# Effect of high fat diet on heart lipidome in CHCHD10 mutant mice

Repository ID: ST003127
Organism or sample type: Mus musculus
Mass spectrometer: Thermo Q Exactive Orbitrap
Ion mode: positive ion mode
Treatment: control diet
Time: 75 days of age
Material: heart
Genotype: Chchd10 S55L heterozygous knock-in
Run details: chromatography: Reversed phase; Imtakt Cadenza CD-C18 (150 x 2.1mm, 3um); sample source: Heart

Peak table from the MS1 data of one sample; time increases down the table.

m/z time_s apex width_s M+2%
994.8207 1329 3.6e5 6 -
682.6344 1329 2.7e5 8 -
933.7936 1329 2.7e5 27 -
597.5441 1329 2.4e5 7 -
638.6080 1329 2.3e5 9 -
911.7305 1329 2.1e5 21 -
1184.0745 1329 2.0e5 5 -
607.5660 1330 3.5e6 8 11
686.5839 1330 3.1e6 12 22
537.5230 1330 2.6e6 8 -
735.7326 1330 2.5e6 13 -
589.5552 1330 2.2e6 9 12
692.6655 1330 1.9e6 13 -
555.5345 1330 1.4e6 8 12
612.6072 1330 1.0e6 12 -
624.5927 1330 7.7e5 15 -
816.6475 1330 4.4e5 12 -
610.6117 1330 4.4e5 9 -
619.5060 1330 3.7e5 8 -
692.6192 1331 1.5e6 9 14
654.6381 1331 8.9e5 11 -
755.5880 1331 7.3e5 14 -
697.5736 1331 4.2e5 7 -
922.7247 1331 2.9e5 18 -
738.5958 1331 2.0e5 8 -
688.5097 1331 1.9e5 7 -
846.6937 1333 2.9e6 9 21
894.6929 1333 4.0e5 13 -
648.5829 1333 2.5e5 9 -
868.6769 1333 2.1e5 8 -
633.6313 1334 1.5e6 12 -
1112.8897 1334 8.9e5 8 24
680.6651 1334 8.7e5 8 -
264.2681 1334 5.7e5 9 -
722.7202 1334 4.4e5 14 -
684.6499 1334 2.7e5 16 -
760.6195 1334 2.3e5 7 -
712.5799 1334 2.1e5 6 -
369.3361 1334 2.1e5 9 -
723.7326 1335 3.6e6 9 13
660.5683 1335 2.6e6 9 -
709.7171 1335 2.5e6 8 16
666.6495 1335 1.6e6 9 -
586.5915 1335 1.3e6 7 13
1126.9061 1335 1.3e6 8 27
580.6023 1335 1.0e6 8 -
695.6993 1335 7.3e5 8 -
1196.9851 1335 4.3e5 7 -
809.6978 1335 3.3e5 12 -
780.6695 1335 2.8e5 14 -
1131.8616 1335 2.7e5 6 -
572.5610 1335 2.3e5 8 -
681.6895 1335 2.1e5 7 -
1006.7822 1335 2.0e5 8 -
733.7532 1335 2.0e5 8 -
803.7341 1335 1.9e5 14 -
755.6561 1335 1.9e5 9 -
843.7306 1336 1.9e6 13 14
826.7113 1336 2.6e5 14 -
707.7391 1336 2.0e5 8 -
607.6213 1337 1.4e6 7 -
865.7123 1337 2.5e5 8 -
606.6904 1337 2.0e5 11 -
788.6510 1337 2.0e5 6 -
824.6542 1338 2.1e6 9 20
898.7244 1338 3.7e5 13 -
846.6344 1338 2.3e5 6 -
857.6922 1338 2.1e5 8 -
808.5822 1341 2.2e5 21 -
909.7136 1341 2.0e5 9 -
835.7140 1341 2.0e5 9 -
980.2774 1342 2.3e6 7 88
749.5473 1342 1.2e6 8 -
768.6702 1342 9.3e5 11 13
906.7740 1342 5.6e5 28 -
626.5905 1342 5.2e5 7 -
786.6391 1342 4.5e5 10 -
771.6030 1342 4.5e5 8 -
932.7905 1342 3.9e5 26 -
765.5226 1342 3.4e5 7 -
773.6257 1342 2.0e5 7 -
794.6865 1343 8.5e5 10 -
657.5832 1343 8.3e5 19 -
1035.7594 1343 5.9e5 10 39
718.6344 1343 3.3e5 18 -
852.6443 1343 2.3e5 8 -
651.6473 1344 3.1e6 7 -
830.6622 1344 1.4e6 10 15
904.7591 1344 7.2e5 13 -
680.6190 1344 3.4e5 15 -
675.6129 1344 2.8e5 10 -
1014.7849 1344 2.7e5 6 -
392.2872 1344 2.7e5 104 -
597.4876 1346 3.6e6 12 -
1030.8048 1346 1.3e6 14 32
654.6028 1346 9.5e5 8 -
792.5529 1346 5.1e5 42 -
930.7745 1346 5.0e5 11 -
684.6250 1346 4.2e5 9 -
389.3044 1346 2.9e5 11 -
1004.7897 1346 2.0e5 11 -
879.7447 1346 2.0e5 11 -
1056.8198 1347 2.7e6 12 -
644.6335 1347 2.2e6 13 -
663.6468 1347 1.8e6 13 -
1061.7742 1347 8.6e5 9 30
812.6964 1347 7.4e5 17 -
646.6116 1347 6.3e5 12 -
856.7174 1347 4.9e5 7 -
860.7058 1347 3.8e5 11 -
904.6028 1347 2.9e5 6 -
784.6650 1347 2.5e5 19 -
854.7402 1347 2.4e5 13 -
788.8948 1347 2.2e5 8 -
515.4254 1347 2.2e5 13 -
835.5986 1348 2.6e6 8 22
668.6540 1348 2.5e6 11 13
797.6429 1348 2.3e6 9 -
613.5711 1348 1.5e6 8 -
841.6803 1348 1.3e6 9 17
886.7238 1348 3.6e5 12 -
1175.8082 1348 2.9e5 8 -
816.5965 1348 2.2e5 6 -
533.4148 1348 2.0e5 29 -
871.6986 1348 2.0e5 6 -
1170.8515 1349 1.3e6 8 31
627.5349 1349 8.0e5 9 -
674.5834 1349 7.4e5 6 -
1153.8258 1349 3.0e5 8 -
825.4833 1349 2.8e5 6 -
698.6629 1349 2.5e5 8 -
415.2110 1349 2.4e5 75 -
529.4398 1349 2.1e5 18 -
737.7483 1350 3.0e6 8 15
778.8000 1350 2.7e5 8 -
858.7249 1350 2.2e5 8 -
662.6436 1352 3.5e6 13 -
723.7323 1352 2.8e6 8 15
680.6652 1352 1.9e6 8 -
709.7174 1352 1.3e6 7 -
600.6064 1352 1.1e6 8 -
1058.8223 1352 8.3e5 12 -
823.7137 1352 5.6e5 7 -
916.7063 1352 4.7e5 22 -
682.5978 1353 1.5e6 8 24
694.6812 1353 1.3e6 7 -
708.6114 1353 8.3e5 9 -
676.6229 1353 7.6e5 9 -
813.6845 1353 6.1e5 41 -
700.6242 1353 5.3e5 7 -
720.6865 1353 4.6e5 11 -
1146.8504 1353 3.9e5 6 -
664.6493 1353 3.8e5 13 -
832.7131 1353 3.6e5 9 -
734.6291 1353 2.9e5 7 -
646.6412 1353 2.8e5 11 -
666.6383 1353 2.3e5 20 -
736.7360 1353 2.1e5 11 -
259.1901 1353 2.1e5 54 -
909.7927 1353 2.0e5 19 -
914.7788 1353 2.0e5 13 -
798.6417 1354 2.2e6 14 14
656.5814 1354 1.4e6 11 -
659.5944 1354 1.2e6 8 -
745.5569 1354 2.8e5 16 -
813.6173 1354 2.6e5 27 -
759.6349 1354 2.6e5 25 -
714.5865 1354 2.4e5 23 -
1082.8342 1354 2.2e5 12 -
782.6155 1354 1.9e5 6 -
599.4635 1355 1.5e6 8 -
1055.2956 1355 1.1e6 8 62
1006.7825 1355 3.5e5 6 -
722.7498 1355 3.1e5 9 -
754.6516 1355 3.1e5 12 -
438.3785 1355 2.3e5 68 -
659.5602 1355 2.1e5 6 -
869.7220 1355 2.1e5 14 -
598.5421 1355 2.0e5 5 -
617.5126 1356 1.7e6 12 -
621.6297 1356 1.6e6 12 -
1054.2950 1356 9.2e5 9 -
851.4816 1356 7.7e5 10 -
572.5246 1356 3.9e5 25 -
690.6740 1356 3.4e5 8 -
794.5667 1356 2.4e5 28 -
395.3518 1356 2.4e5 5 -
1126.9060 1356 2.4e5 12 -
1054.8096 1356 2.4e5 14 -
894.8827 1356 2.2e5 8 -
694.6335 1357 3.4e6 9 12
337.2732 1357 2.1e6 23 -
833.4714 1357 2.0e6 10 -
850.4982 1357 1.2e6 12 -
1169.7389 1357 7.2e5 13 -
1140.9226 1357 5.0e5 7 -
934.8053 1357 4.5e5 20 -
908.7893 1357 2.9e5 22 -
600.4407 1357 2.9e5 12 -
880.7559 1357 2.4e5 8 -
